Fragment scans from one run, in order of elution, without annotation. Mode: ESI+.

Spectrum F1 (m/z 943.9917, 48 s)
944.002   1.000
175.124   0.085
480.492   0.072
468.940   0.067
436.200   0.065
241.150   0.062
322.947   0.059
538.949   0.058
582.484   0.057
241.101   0.052
325.110   0.052
279.158   0.051
767.565   0.046
376.178   0.043

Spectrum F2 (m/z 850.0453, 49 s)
808.006   1.000
850.045   0.326
809.002   0.258
563.965   0.121
675.977   0.121
543.955   0.091
676.989   0.086
236.968   0.073
471.948   0.071
451.944   0.060
245.936   0.060
809.997   0.059
339.945   0.053
695.965   0.050

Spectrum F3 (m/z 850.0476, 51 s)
808.001   1.000
850.056   0.316
809.002   0.188
675.978   0.123
543.972   0.078
236.954   0.064
563.968   0.063
237.971   0.060
655.976   0.052
451.951   0.051
248.919   0.045
299.926   0.042
227.914   0.036
319.933   0.036

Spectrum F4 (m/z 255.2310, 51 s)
255.234   1.000
237.222   0.731
185.150   0.656
219.213   0.452
181.157   0.295
89.058   0.249
153.130   0.223
135.114   0.216
169.997   0.210
115.079   0.207
195.169   0.197
125.094   0.190
153.092   0.190
166.129   0.190

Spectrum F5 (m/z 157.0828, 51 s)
157.081   1.000
99.041   0.470
125.007   0.465
138.026   0.342
139.116   0.332
146.963   0.218
81.070   0.134

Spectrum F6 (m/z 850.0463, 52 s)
808.000   1.000
850.052   0.447
808.997   0.178
675.982   0.160
236.960   0.061
227.926   0.059
523.963   0.052
299.925   0.042
369.118   0.041
655.980   0.040
462.008   0.038
245.944   0.036
583.977   0.033
304.914   0.033

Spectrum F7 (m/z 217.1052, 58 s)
217.107   1.000
183.102   0.269
184.012   0.247
155.072   0.221
113.076   0.199
154.092   0.186
181.080   0.186
188.988   0.170
198.084   0.163
97.063   0.160
157.085   0.122

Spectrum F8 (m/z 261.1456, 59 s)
132.100   1.000
243.134   0.966
198.113   0.667
179.150   0.390
132.076   0.333
225.190   0.316
207.138   0.260
227.118   0.260
247.141   0.260
202.048   0.249
243.223   0.243
163.011   0.226

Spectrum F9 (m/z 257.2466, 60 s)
257.244   1.000
197.189   0.229
198.207   0.182
135.047   0.171
123.116   0.157
184.082   0.155
239.141   0.152
99.092   0.141
91.040   0.131
223.057   0.131
186.163   0.113
207.058   0.113
109.094   0.112
133.084   0.106

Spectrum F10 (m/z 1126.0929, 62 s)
205.098   1.000
188.073   0.617
922.016   0.264
206.099   0.146
189.074   0.113
923.008   0.053
566.977   0.048
669.077   0.043
943.994   0.042
789.965   0.041
565.964   0.039
697.975   0.039
383.129   0.036
637.932   0.033

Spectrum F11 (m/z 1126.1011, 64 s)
205.096   1.000
922.012   0.640
188.071   0.385
206.098   0.163
923.014   0.141
943.988   0.092
189.074   0.079
413.139   0.063
496.940   0.061
433.938   0.048
285.129   0.044
205.040   0.041
327.980   0.040
279.050   0.039

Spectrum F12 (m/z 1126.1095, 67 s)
205.097   1.000
188.072   0.410
922.010   0.192
206.100   0.084
923.039   0.072
677.972   0.071
922.994   0.046
203.082   0.033
159.102   0.031
369.120   0.029
614.900   0.026
146.059   0.026
664.919   0.025
790.008   0.024

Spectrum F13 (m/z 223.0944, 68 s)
223.096   1.000
99.044   0.207
123.116   0.176
178.103   0.173
142.949   0.147
182.988   0.147
198.957   0.105

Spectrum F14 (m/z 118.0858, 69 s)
118.086   1.000
117.977   0.219
118.122   0.148
117.074   0.125
117.111   0.076

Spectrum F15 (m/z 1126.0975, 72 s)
205.097   1.000
188.072   0.616
922.011   0.301
206.100   0.106
189.074   0.063
923.010   0.055
160.101   0.037
677.966   0.035
789.992   0.032
146.058   0.028
261.139   0.026
528.148   0.022
943.974   0.021

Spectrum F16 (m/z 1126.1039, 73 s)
205.097   1.000
188.069   0.329
922.005   0.196
206.099   0.116
189.069   0.024

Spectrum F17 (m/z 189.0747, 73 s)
146.060   1.000
189.074   0.598
145.088   0.181
165.110   0.181
171.068   0.149
118.063   0.117

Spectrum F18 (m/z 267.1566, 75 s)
267.155   1.000
99.117   0.154
143.105   0.154
251.079   0.145
149.102   0.127
237.212   0.113
127.077   0.107
194.035   0.105
167.066   0.099
197.120   0.081
209.079   0.081
173.092   0.073
249.220   0.073
183.096   0.071

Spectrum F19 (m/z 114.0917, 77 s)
114.091   1.000
113.060   0.105
113.019   0.087
114.239   0.031

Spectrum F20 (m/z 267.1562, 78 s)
209.080   1.000
206.107   0.904
251.234   0.856
120.066   0.844
109.108   0.759
249.147   0.723
217.194   0.699
105.067   0.651
251.159   0.627
221.179   0.554
265.097   0.530
265.140   0.518
139.110   0.494
249.252   0.482

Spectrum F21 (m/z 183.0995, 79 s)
183.099   1.000
159.970   0.155
141.960   0.097
124.040   0.065
155.112   0.057
160.969   0.055
97.065   0.048
170.053   0.047
166.108   0.046
113.970   0.042
167.103   0.039
155.071   0.035
97.966   0.034
131.973   0.031

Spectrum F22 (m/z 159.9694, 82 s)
159.967   1.000
100.110   0.504
127.009   0.461
97.965   0.369
107.004   0.099

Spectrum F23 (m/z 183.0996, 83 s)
183.099   1.000
159.970   0.175
97.967   0.082
165.090   0.067
113.966   0.036
131.976   0.030
117.979   0.028
139.996   0.028
165.055   0.024
177.976   0.023
161.968   0.020

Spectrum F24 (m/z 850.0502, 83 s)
807.998   1.000
850.046   0.319
808.996   0.214
675.980   0.088
696.025   0.067
543.961   0.050
245.934   0.049
359.949   0.043
268.025   0.040
246.919   0.040
275.927   0.039
227.931   0.036
197.995   0.035
388.982   0.034

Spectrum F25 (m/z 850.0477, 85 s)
808.002   1.000
850.045   0.528
809.003   0.216
675.978   0.129
543.953   0.127
563.963   0.076
523.951   0.072
248.917   0.060
583.970   0.057
431.941   0.049
810.007   0.044
339.943   0.043
809.121   0.042
299.944   0.040

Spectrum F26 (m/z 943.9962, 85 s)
943.992   1.000
183.105   0.120
714.243   0.091
263.836   0.077
281.123   0.076
587.874   0.076
369.098   0.074
647.338   0.066
847.202   0.065
487.195   0.062
519.231   0.056
635.080   0.056
417.079   0.054
587.106   0.052

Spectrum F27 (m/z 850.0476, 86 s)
808.000   1.000
850.040   0.452
808.999   0.125
675.983   0.098
563.962   0.098
359.944   0.066
655.968   0.056
237.959   0.055
248.915   0.054
245.948   0.051
317.945   0.051
246.924   0.047
810.037   0.047
695.983   0.045

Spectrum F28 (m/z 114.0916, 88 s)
114.092   1.000
113.029   0.134
113.967   0.122
113.069   0.115
114.056   0.115

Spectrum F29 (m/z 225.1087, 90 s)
123.118   1.000
208.010   0.960
151.156   0.826
178.125   0.826
113.056   0.733
167.067   0.720
151.050   0.680
191.148   0.586
149.095   0.400
207.203   0.173

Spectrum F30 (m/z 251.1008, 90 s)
251.100   1.000
247.233   0.108

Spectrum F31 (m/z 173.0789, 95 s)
173.077   1.000
155.070   0.056

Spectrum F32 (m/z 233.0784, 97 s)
233.080   1.000
145.087   0.164
211.944   0.145
187.109   0.035

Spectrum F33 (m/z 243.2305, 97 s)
183.098   1.000
161.092   0.386
199.132   0.373
184.093   0.253
197.099   0.184
209.156   0.146

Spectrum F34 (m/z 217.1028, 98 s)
217.106   1.000
183.099   0.958
181.129   0.419
139.115   0.250
93.068   0.175
199.093   0.172
165.089   0.130
157.085   0.104
173.079   0.104
213.014   0.088
197.004   0.078

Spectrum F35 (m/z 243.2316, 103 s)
243.228   1.000
183.092   0.202
123.080   0.195
103.075   0.173
200.995   0.140
202.189   0.140
227.121   0.136
167.062   0.125
189.155   0.081

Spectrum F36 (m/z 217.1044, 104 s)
217.105   1.000
125.097   0.157
187.057   0.130
141.090   0.127
99.048   0.120
183.094   0.118
101.057   0.109
195.969   0.099
201.103   0.093
185.118   0.092
174.986   0.074
195.016   0.074
201.145   0.074
120.855   0.067

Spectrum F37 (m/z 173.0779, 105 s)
173.081   1.000
127.994   0.167
99.077   0.164
90.901   0.145
137.060   0.076
109.076   0.051

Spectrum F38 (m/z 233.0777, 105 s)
233.081   1.000
188.078   0.109
191.076   0.107
113.966   0.100
217.115   0.100
215.131   0.088
197.088   0.070
215.081   0.069
205.034   0.053
187.076   0.051

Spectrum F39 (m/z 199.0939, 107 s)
193.007   1.000
181.124   0.926
134.014   0.840
163.158   0.790
137.018   0.691
123.081   0.642
157.059   0.617
106.037   0.432
174.972   0.383
96.959   0.185

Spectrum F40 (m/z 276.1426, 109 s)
276.141   1.000
162.041   0.935
116.031   0.372
239.121   0.226
233.138   0.218
135.079   0.211
217.143   0.199
229.050   0.195
182.111   0.192
257.235   0.169
235.087   0.153
231.140   0.142
243.104   0.142
199.089   0.138

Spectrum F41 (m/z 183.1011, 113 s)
183.098   1.000
165.088   0.708
159.968   0.584
95.083   0.427
99.046   0.423
160.977   0.408
109.094   0.330
153.057   0.251
177.976   0.236
142.960   0.210
167.105   0.187
93.067   0.176
166.099   0.169
141.965   0.157

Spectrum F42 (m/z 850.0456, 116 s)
808.000   1.000
850.042   0.418
809.000   0.171
675.983   0.168
543.958   0.064
810.010   0.061
236.958   0.060
299.929   0.054
320.919   0.054
655.975   0.048
523.946   0.043
359.947   0.042
137.063   0.039
676.981   0.038

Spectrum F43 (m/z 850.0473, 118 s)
808.005   1.000
850.046   0.344
809.006   0.124
543.965   0.088
451.953   0.075
523.953   0.074
299.928   0.070
247.927   0.067
431.960   0.063
245.933   0.054
655.984   0.051
236.963   0.050
155.000   0.046
248.922   0.044

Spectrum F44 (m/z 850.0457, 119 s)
808.002   1.000
850.047   0.605
809.005   0.173
523.957   0.108
675.981   0.105
291.086   0.075
388.989   0.073
543.959   0.059
583.974   0.057
359.961   0.052
514.951   0.051
236.952   0.049
238.973   0.047
333.998   0.045

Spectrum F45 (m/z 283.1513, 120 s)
283.148   1.000
243.234   0.296
225.104   0.196
223.096   0.164
173.082   0.146
89.061   0.118
115.074   0.113
202.114   0.110
249.121   0.110
118.085   0.098
207.177   0.098
97.062   0.095
162.069   0.092
274.299   0.086

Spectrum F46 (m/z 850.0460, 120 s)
807.995   1.000
850.050   0.268
675.986   0.192
809.002   0.170
319.939   0.086
348.970   0.077
245.934   0.068
216.956   0.062
655.965   0.059
543.970   0.053
563.965   0.050
276.148   0.048
431.950   0.046
299.923   0.043

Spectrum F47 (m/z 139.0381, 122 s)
139.039   1.000
122.038   0.093

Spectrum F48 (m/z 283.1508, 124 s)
283.150   1.000
123.115   0.128
221.060   0.123
281.130   0.123
261.249   0.099
177.060   0.098
243.225   0.098
265.133   0.098
175.143   0.094
223.201   0.092
225.106   0.092
111.118   0.081
238.228   0.077
186.158   0.065

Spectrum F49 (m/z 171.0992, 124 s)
171.097   1.000
107.083   0.203
97.100   0.195

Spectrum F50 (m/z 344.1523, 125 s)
344.149   1.000
181.048   0.807
211.074   0.583
163.076   0.554
123.042   0.293
185.078   0.290
129.107   0.250
199.071   0.250
310.082   0.210
237.084   0.207
181.091   0.202
249.116   0.196
179.101   0.182
183.078   0.179

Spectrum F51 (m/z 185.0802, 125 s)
185.078   1.000
167.109   0.173
153.051   0.134
125.063   0.119
155.077   0.100
166.092   0.100
170.055   0.097
163.115   0.094
142.954   0.083
149.098   0.070
166.128   0.036

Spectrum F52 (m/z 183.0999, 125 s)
183.098   1.000
97.968   0.128
165.093   0.114
155.067   0.107
164.972   0.102
141.086   0.100
137.060   0.096
116.996   0.082
159.963   0.070
111.041   0.029

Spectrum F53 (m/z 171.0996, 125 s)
171.101   1.000
123.082   0.124
109.103   0.107
116.001   0.092
153.084   0.066
160.056   0.045

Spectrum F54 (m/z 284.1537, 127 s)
243.229   1.000
89.057   0.572
163.159   0.539
187.110   0.511
247.254   0.428
239.043   0.423
284.156   0.390
178.099   0.379
172.072   0.374
121.100   0.368
125.142   0.368
97.064   0.346
123.080   0.346
167.146   0.346

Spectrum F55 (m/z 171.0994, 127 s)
171.101   1.000
107.087   0.125
113.064   0.119
149.936   0.111
125.096   0.092
153.088   0.085
143.990   0.077
112.059   0.045
135.074   0.023

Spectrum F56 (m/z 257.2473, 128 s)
257.244   1.000
93.072   0.200
156.137   0.193
214.100   0.193
137.060   0.179
239.161   0.179
125.127   0.141
179.107   0.136
183.104   0.134
220.213   0.134
165.077   0.129
239.128   0.127
161.060   0.125
223.181   0.120

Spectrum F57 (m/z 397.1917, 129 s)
167.070   1.000
237.085   0.540
209.100   0.528
139.050   0.472
251.124   0.472
221.151   0.460
287.136   0.460
345.148   0.442
185.081   0.423
218.082   0.423
303.131   0.423
395.225   0.423
337.171   0.417
217.078   0.411

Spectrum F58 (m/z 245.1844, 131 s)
211.127   1.000
245.181   0.636
229.142   0.390
209.153   0.381
165.091   0.297
185.085   0.297
211.172   0.275
198.120   0.271
169.087   0.237
146.078   0.225
226.130   0.220
209.106   0.212
197.115   0.203
200.131   0.195

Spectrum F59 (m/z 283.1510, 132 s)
283.151   1.000
95.087   0.170
265.143   0.124
261.240   0.110
165.072   0.088
247.248   0.081
243.228   0.075
265.258   0.072
267.136   0.072
226.225   0.066
113.062   0.064
249.154   0.062
209.076   0.060
107.084   0.059

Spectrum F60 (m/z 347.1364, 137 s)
185.081   1.000
311.125   0.231
211.076   0.125
251.103   0.107
328.209   0.080
347.141   0.076
186.082   0.066
215.105   0.055
170.055   0.048
212.076   0.043
345.207   0.042
276.109   0.041
327.207   0.041
165.074   0.039

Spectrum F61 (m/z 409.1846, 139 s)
409.181   1.000
313.025   0.154
283.152   0.141
145.021   0.134
227.057   0.126
76.042   0.124
259.073   0.124
209.111   0.113
223.099   0.113
270.047   0.111
126.130   0.098
239.029   0.096
375.099   0.093
355.199   0.091

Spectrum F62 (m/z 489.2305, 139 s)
309.166   1.000
247.133   0.616
246.135   0.452
217.086   0.375
265.143   0.320
237.118   0.315
287.098   0.315
179.073   0.301
279.138   0.297
164.105   0.292
247.108   0.288
262.110   0.279
328.193   0.274
225.103   0.269

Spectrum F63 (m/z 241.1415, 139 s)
241.143   1.000
207.139   0.176
153.097   0.144
223.094   0.133
177.094   0.110
167.147   0.106
153.125   0.104
161.096   0.102
215.126   0.102
223.154   0.102
183.099   0.096
223.139   0.094
170.090   0.093
140.116   0.088

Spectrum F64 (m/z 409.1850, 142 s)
409.181   1.000
278.154   0.101
211.096   0.094
136.080   0.087
407.190   0.086
236.098   0.074
192.071   0.059
210.090   0.059
239.090   0.058
127.038   0.057
273.001   0.056
374.207   0.056
115.037   0.055
208.064   0.053

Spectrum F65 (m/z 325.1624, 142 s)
325.164   1.000
323.145   0.444
285.276   0.324
307.150   0.231
204.144   0.149
125.079   0.140
236.177   0.132
208.038   0.128
191.081   0.118
278.181   0.112
309.183   0.103
291.116   0.095
263.165   0.093
304.759   0.085

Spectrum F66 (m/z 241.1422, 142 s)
241.140   1.000
207.137   0.198
137.097   0.131
93.066   0.109
99.048   0.090
167.140   0.087
213.106   0.080
223.205   0.079
161.133   0.072
197.140   0.068
223.095   0.068
225.134   0.054
129.091   0.053
195.060   0.049

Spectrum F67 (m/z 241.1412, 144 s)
241.143   1.000
223.132   0.165
119.086   0.154
223.207   0.143
221.099   0.135
98.106   0.127
149.099   0.121
224.202   0.115
226.024   0.097
97.104   0.091
207.138   0.091
205.229   0.086
124.079   0.083
132.098   0.082

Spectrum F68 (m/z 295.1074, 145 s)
133.053   1.000
115.038   0.701
167.114   0.630
95.050   0.456
164.067   0.451
247.108   0.451
293.133   0.429
211.059   0.418
203.122   0.397
205.070   0.391
166.091   0.370
145.057   0.359
109.062   0.332
93.067   0.326

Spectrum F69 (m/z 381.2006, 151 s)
381.201   1.000
379.197   0.235
363.193   0.217
278.178   0.190
307.148   0.166
219.097   0.141
379.163   0.139
365.136   0.131
226.079   0.126
196.136   0.119
326.160   0.117
349.128   0.111
173.090   0.106
143.101   0.104

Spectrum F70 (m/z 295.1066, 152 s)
133.051   1.000
115.042   0.328
293.143   0.279
278.102   0.178
109.067   0.169
135.048   0.152
215.068   0.152
131.042   0.150
179.037   0.145
181.048   0.145
215.103   0.139
251.137   0.139
179.108   0.134
275.129   0.132

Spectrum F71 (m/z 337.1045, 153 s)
337.106   1.000
335.139   0.101
98.973   0.092
184.076   0.089
245.133   0.086
247.137   0.078
203.090   0.070
139.047   0.069
147.095   0.067
140.055   0.064
244.126   0.062
163.103   0.057
243.162   0.056
265.179   0.052

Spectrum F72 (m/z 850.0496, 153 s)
808.006   1.000
850.049   0.295
675.976   0.161
267.125   0.098
808.984   0.083
256.962   0.062
543.963   0.059
583.979   0.051
227.925   0.050
389.174   0.049
249.115   0.047
211.076   0.045
272.919   0.043
605.233   0.042

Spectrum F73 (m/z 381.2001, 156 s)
381.200   1.000
363.187   0.174
207.061   0.106
363.152   0.104
331.232   0.078
121.041   0.062
125.096   0.062
379.167   0.061
365.194   0.059
211.074   0.057
251.108   0.056
296.685   0.053
319.138   0.053
197.102   0.049

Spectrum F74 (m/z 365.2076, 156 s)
365.205   1.000
329.189   0.205
139.051   0.119
363.183   0.088
347.195   0.084
141.059   0.071
211.080   0.070
279.123   0.068
303.117   0.066
245.134   0.065
255.156   0.065
349.202   0.065
167.070   0.064
253.088   0.064

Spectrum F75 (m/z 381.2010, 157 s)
381.201   1.000
139.050   0.164
379.178   0.164
363.198   0.141
121.040   0.109
197.076   0.106
249.115   0.092
207.136   0.090
166.082   0.082
126.102   0.078
245.044   0.076
149.096   0.075
361.189   0.068
141.067   0.066

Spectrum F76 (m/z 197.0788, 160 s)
197.075   1.000
150.139   0.234
179.108   0.211
169.114   0.193
135.080   0.163
105.033   0.133
180.105   0.053

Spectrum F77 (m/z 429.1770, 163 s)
251.127   1.000
233.118   0.614
252.132   0.183
201.091   0.165
173.101   0.128
159.076   0.118
179.054   0.116
219.100   0.113
133.056   0.090
115.040   0.090
207.109   0.090
279.114   0.082
170.075   0.073
251.097   0.073

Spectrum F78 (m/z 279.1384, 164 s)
211.077   1.000
161.136   0.505
233.079   0.383
155.081   0.355
135.037   0.351
243.155   0.341
225.146   0.318
97.025   0.304
237.033   0.299
233.139   0.280
107.049   0.271
250.140   0.262
236.157   0.243
251.133   0.238

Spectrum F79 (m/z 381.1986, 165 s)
381.200   1.000
363.156   0.363
143.108   0.181
363.193   0.173
123.084   0.145
345.139   0.141
233.115   0.117
345.180   0.109
364.156   0.105
346.154   0.096
346.188   0.094
162.093   0.093
166.090   0.082
305.177   0.082

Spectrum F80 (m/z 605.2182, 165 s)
605.219   1.000
123.043   0.380
291.121   0.313
351.186   0.310
176.107   0.237
365.193   0.214
387.184   0.214
229.108   0.211
337.118   0.208
111.047   0.200
263.104   0.200
265.103   0.200
427.138   0.200
338.101   0.197

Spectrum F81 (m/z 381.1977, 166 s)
381.197   1.000
363.153   0.384
345.140   0.211
363.190   0.163
233.117   0.131
249.115   0.107
251.124   0.103
181.047   0.101
265.077   0.091
248.133   0.089
347.198   0.087
379.166   0.084
205.040   0.083
123.044   0.079

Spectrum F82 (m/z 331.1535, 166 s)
287.125   1.000
149.061   0.808
295.121   0.607
331.149   0.577
137.061   0.570
223.073   0.513
285.116   0.513
237.104   0.396
247.076   0.324
312.124   0.309
259.110   0.306
311.117   0.298
225.053   0.283
121.098   0.275

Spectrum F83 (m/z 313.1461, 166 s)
311.145   1.000
151.041   0.756
149.059   0.642
120.079   0.540
295.132   0.526
313.149   0.520
277.125   0.484
211.079   0.322
105.066   0.319
195.081   0.303
237.095   0.303
231.118   0.290
296.135   0.290
148.089   0.276

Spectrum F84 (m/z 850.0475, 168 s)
807.996   1.000
850.049   0.465
809.011   0.146
675.977   0.135
236.957   0.087
299.934   0.075
655.978   0.073
309.145   0.064
137.089   0.057
173.989   0.057
563.960   0.057
246.922   0.053
249.107   0.051
249.907   0.050

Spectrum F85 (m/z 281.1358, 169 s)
281.135   1.000
123.041   0.607
201.087   0.338
181.050   0.334
129.076   0.305
265.245   0.305
264.097   0.302
179.147   0.291
247.129   0.273
163.079   0.262
181.193   0.251
181.080   0.244
237.183   0.240
267.033   0.236

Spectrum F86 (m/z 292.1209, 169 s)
292.118   1.000
275.147   0.574
171.096   0.487
173.122   0.422
159.084   0.361
219.099   0.326
231.091   0.309
122.021   0.296
239.061   0.291
212.083   0.283
275.179   0.283
277.081   0.283
203.078   0.274
247.149   0.274

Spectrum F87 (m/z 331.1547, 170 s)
149.062   1.000
331.157   0.505
312.131   0.501
287.133   0.488
288.129   0.430
311.124   0.387
293.213   0.341
315.130   0.307
195.079   0.270
137.061   0.263
283.172   0.247
91.057   0.245
152.082   0.240
313.152   0.240

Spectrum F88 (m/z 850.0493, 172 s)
808.005   1.000
850.056   0.433
809.003   0.305
295.167   0.214
675.973   0.205
505.126   0.178
369.225   0.103
810.015   0.098
367.198   0.097
655.967   0.095
370.230   0.088
236.963   0.083
575.203   0.083
248.063   0.082

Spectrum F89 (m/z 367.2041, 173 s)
367.207   1.000
365.200   0.251
236.137   0.163
365.141   0.108
349.172   0.102
121.038   0.074
351.217   0.074
103.054   0.069
203.087   0.066
337.064   0.063
95.044   0.061
207.140   0.059
137.063   0.059
190.053   0.058

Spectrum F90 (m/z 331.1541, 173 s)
149.057   1.000
295.127   0.964
277.119   0.857
137.059   0.821
313.145   0.612
295.185   0.598
211.072   0.594
278.120   0.531
235.072   0.478
221.094   0.442
212.079   0.353
259.101   0.344
231.102   0.339
242.085   0.339

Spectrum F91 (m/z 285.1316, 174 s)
285.132   1.000
243.228   0.130
266.145   0.100
267.157   0.079
283.149   0.070
249.113   0.066
261.241   0.064
211.098   0.059
265.147   0.054
219.214   0.050
135.077   0.048
248.241   0.047
207.102   0.045
101.061   0.044

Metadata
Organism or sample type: Homo sapiens
Mass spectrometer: maXis
Preparation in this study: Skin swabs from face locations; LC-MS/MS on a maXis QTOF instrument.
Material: facial skin swab
Time: day 1, 4 hours after first use
Treatment: Colgate facial cleanser
Data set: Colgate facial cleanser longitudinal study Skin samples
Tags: Facial cleanser, skin, temporal
Accession: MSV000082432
